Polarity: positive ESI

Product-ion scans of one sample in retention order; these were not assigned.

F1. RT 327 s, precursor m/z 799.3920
171.102;12%,
227.131;25%,
243.035;37%,
261.041;31%,
413.123;19%,
469.155;17%,
641.269;13%,
795.400;13%,
795.444;17%,
796.458;14%,
796.511;11%,
797.366;17%,
797.439;39%,
799.393;100%

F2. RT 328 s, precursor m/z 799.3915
125.094;37%,
227.129;31%,
243.032;24%,
261.042;58%,
262.046;24%,
299.057;38%,
413.122;29%,
469.152;47%,
791.406;24%,
795.462;31%,
796.473;23%,
797.406;62%,
797.435;65%,
799.400;100%

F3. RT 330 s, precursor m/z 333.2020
105.068;8%,
138.087;9%,
144.090;7%,
147.081;8%,
149.109;8%,
156.049;8%,
181.122;9%,
187.114;13%,
218.090;7%,
250.137;10%,
289.191;9%,
331.193;12%,
331.231;9%,
333.206;100%

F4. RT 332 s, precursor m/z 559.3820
125.094;14%,
139.113;7%,
171.102;6%,
227.126;13%,
245.136;14%,
285.098;10%,
351.214;6%,
371.241;7%,
385.209;7%,
419.239;7%,
539.309;7%,
556.350;10%,
557.363;24%,
559.377;100%

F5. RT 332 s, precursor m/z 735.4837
121.102;9%,
125.095;11%,
133.089;10%,
143.105;13%,
247.170;10%,
303.172;10%,
397.216;10%,
419.231;12%,
465.153;10%,
716.479;11%,
731.465;15%,
732.459;21%,
733.460;49%,
735.493;100%

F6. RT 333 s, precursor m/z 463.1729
119.084;36%,
177.156;37%,
193.129;38%,
349.194;35%,
417.151;55%,
435.147;51%,
440.156;86%,
441.161;66%,
445.303;35%,
447.304;36%,
458.162;100%,
460.341;53%,
461.284;77%,
461.379;39%

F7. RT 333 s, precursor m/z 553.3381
123.085;18%,
125.094;12%,
227.130;28%,
249.026;12%,
261.041;14%,
283.147;13%,
377.197;12%,
463.273;12%,
519.322;16%,
535.324;43%,
550.290;17%,
551.305;33%,
551.391;13%,
553.331;100%

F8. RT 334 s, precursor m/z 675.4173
99.080;25%,
107.085;24%,
125.092;33%,
171.104;33%,
184.073;38%,
213.129;25%,
249.114;25%,
259.149;33%,
639.413;27%,
644.398;28%,
655.379;27%,
671.905;31%,
672.364;23%,
673.400;100%

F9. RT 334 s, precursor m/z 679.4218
107.084;5%,
135.118;4%,
155.110;5%,
184.073;6%,
209.116;5%,
227.125;8%,
491.315;7%,
492.317;5%,
659.414;4%,
675.891;7%,
676.404;23%,
677.355;32%,
677.403;34%,
679.416;100%

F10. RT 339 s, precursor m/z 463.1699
133.081;18%,
191.109;21%,
298.155;16%,
381.125;39%,
397.114;27%,
399.124;20%,
417.143;42%,
422.145;17%,
435.147;32%,
440.155;100%,
441.160;26%,
442.159;20%,
458.171;64%,
461.284;30%

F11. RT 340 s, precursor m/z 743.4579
171.100;42%,
227.128;90%,
397.224;78%,
399.236;39%,
415.232;90%,
416.236;48%,
419.241;38%,
537.340;61%,
569.328;100%,
707.442;49%,
708.439;42%,
725.439;50%,
739.432;41%,
741.420;60%

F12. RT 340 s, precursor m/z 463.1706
307.170;14%,
361.066;21%,
379.105;16%,
381.119;30%,
397.114;30%,
399.130;22%,
417.139;18%,
422.141;18%,
435.153;44%,
440.159;100%,
441.161;60%,
458.166;53%,
459.162;38%,
461.297;34%

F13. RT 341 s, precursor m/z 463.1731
243.116;12%,
399.128;23%,
415.154;11%,
417.146;27%,
418.140;12%,
422.137;18%,
435.143;47%,
436.154;33%,
440.153;100%,
441.153;26%,
458.169;72%,
459.176;13%,
460.168;19%,
461.292;27%

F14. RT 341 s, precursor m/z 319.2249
81.068;11%,
106.057;10%,
135.083;10%,
147.076;9%,
157.040;8%,
173.082;9%,
179.171;10%,
189.075;9%,
222.118;10%,
275.067;9%,
302.219;10%,
310.142;10%,
317.211;11%,
319.223;100%

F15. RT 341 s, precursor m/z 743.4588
171.100;46%,
193.121;37%,
227.131;100%,
293.210;24%,
397.224;24%,
399.235;50%,
415.232;69%,
416.238;34%,
519.333;24%,
569.336;28%,
570.329;26%,
707.427;30%,
740.434;45%,
741.425;67%

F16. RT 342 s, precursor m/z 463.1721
95.048;18%,
239.149;17%,
397.112;40%,
399.132;33%,
417.146;33%,
435.152;96%,
440.158;100%,
441.163;31%,
442.153;16%,
442.322;18%,
458.164;47%,
459.169;16%,
461.241;17%,
461.283;21%

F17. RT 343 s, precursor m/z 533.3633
155.106;5%,
213.111;5%,
227.130;5%,
343.219;5%,
357.229;5%,
363.216;3%,
380.193;3%,
383.209;6%,
401.215;4%,
494.340;3%,
513.296;8%,
531.287;4%,
531.361;22%,
533.366;100%

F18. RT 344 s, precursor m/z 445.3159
95.083;6%,
113.098;7%,
173.130;6%,
220.972;10%,
255.074;6%,
317.169;6%,
333.106;5%,
339.214;6%,
401.171;7%,
419.176;7%,
443.186;6%,
443.242;7%,
443.336;9%,
445.313;100%

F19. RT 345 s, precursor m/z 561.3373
89.059;9%,
133.102;10%,
227.128;15%,
245.132;12%,
307.262;11%,
345.197;10%,
419.240;9%,
541.346;8%,
558.329;15%,
558.836;15%,
559.327;51%,
559.379;39%,
559.832;8%,
561.342;100%

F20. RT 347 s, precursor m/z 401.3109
107.088;11%,
113.961;11%,
133.100;11%,
173.134;11%,
227.924;9%,
231.085;9%,
242.113;11%,
269.938;13%,
357.998;10%,
366.995;20%,
377.007;24%,
399.191;11%,
399.297;13%,
401.306;100%

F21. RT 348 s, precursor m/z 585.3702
125.095;11%,
135.115;8%,
139.072;8%,
160.991;9%,
227.131;12%,
307.267;18%,
358.261;8%,
399.228;12%,
569.337;12%,
579.839;8%,
582.333;16%,
583.291;9%,
583.363;100%,
583.860;53%

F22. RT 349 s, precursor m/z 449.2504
107.082;15%,
131.086;13%,
149.094;12%,
249.146;18%,
259.160;13%,
291.175;12%,
291.204;12%,
383.164;14%,
401.947;15%,
402.187;16%,
419.172;14%,
446.320;14%,
447.281;39%,
449.248;100%

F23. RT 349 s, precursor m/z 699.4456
101.058;19%,
135.082;12%,
153.091;9%,
184.074;10%,
189.110;9%,
215.128;16%,
227.127;15%,
605.423;11%,
663.466;10%,
665.419;10%,
696.441;25%,
697.364;17%,
697.445;40%,
699.442;100%

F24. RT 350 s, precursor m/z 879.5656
123.041;5%,
133.078;5%,
199.132;5%,
209.120;6%,
321.239;5%,
401.162;5%,
781.534;13%,
782.541;8%,
875.478;9%,
875.561;6%,
876.540;14%,
877.441;8%,
877.530;14%,
879.565;100%

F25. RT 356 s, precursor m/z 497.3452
97.101;3%,
135.079;2%,
159.117;2%,
184.071;19%,
227.135;3%,
233.193;2%,
305.244;2%,
307.264;6%,
461.266;2%,
479.341;4%,
494.290;4%,
494.790;2%,
495.330;11%,
497.345;100%

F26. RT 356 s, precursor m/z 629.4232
125.095;3%,
215.144;2%,
227.135;3%,
285.107;2%,
307.263;5%,
323.260;4%,
609.372;3%,
611.380;4%,
626.392;22%,
626.878;5%,
627.323;4%,
627.391;11%,
627.877;3%,
629.422;100%

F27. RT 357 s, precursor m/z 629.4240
109.100;6%,
227.127;9%,
281.194;4%,
323.191;4%,
335.228;4%,
578.369;4%,
609.423;6%,
611.409;6%,
626.388;39%,
626.880;18%,
627.225;5%,
627.388;21%,
627.876;7%,
629.419;100%

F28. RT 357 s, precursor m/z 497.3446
119.084;2%,
145.085;2%,
184.045;2%,
184.074;15%,
245.142;3%,
307.264;2%,
352.174;2%,
446.284;2%,
477.262;2%,
479.335;3%,
494.314;9%,
495.291;5%,
495.334;7%,
497.345;100%

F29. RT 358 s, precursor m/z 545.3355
175.095;23%,
189.110;22%,
213.108;28%,
227.127;53%,
307.266;23%,
357.228;35%,
371.237;51%,
383.203;46%,
384.211;24%,
401.216;79%,
527.328;64%,
542.377;100%,
543.331;40%,
543.377;25%

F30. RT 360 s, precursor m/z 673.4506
133.091;5%,
257.157;4%,
307.262;5%,
337.201;4%,
387.240;5%,
467.312;5%,
468.322;5%,
485.326;4%,
486.318;5%,
617.398;4%,
670.420;16%,
670.906;8%,
671.405;15%,
673.451;100%
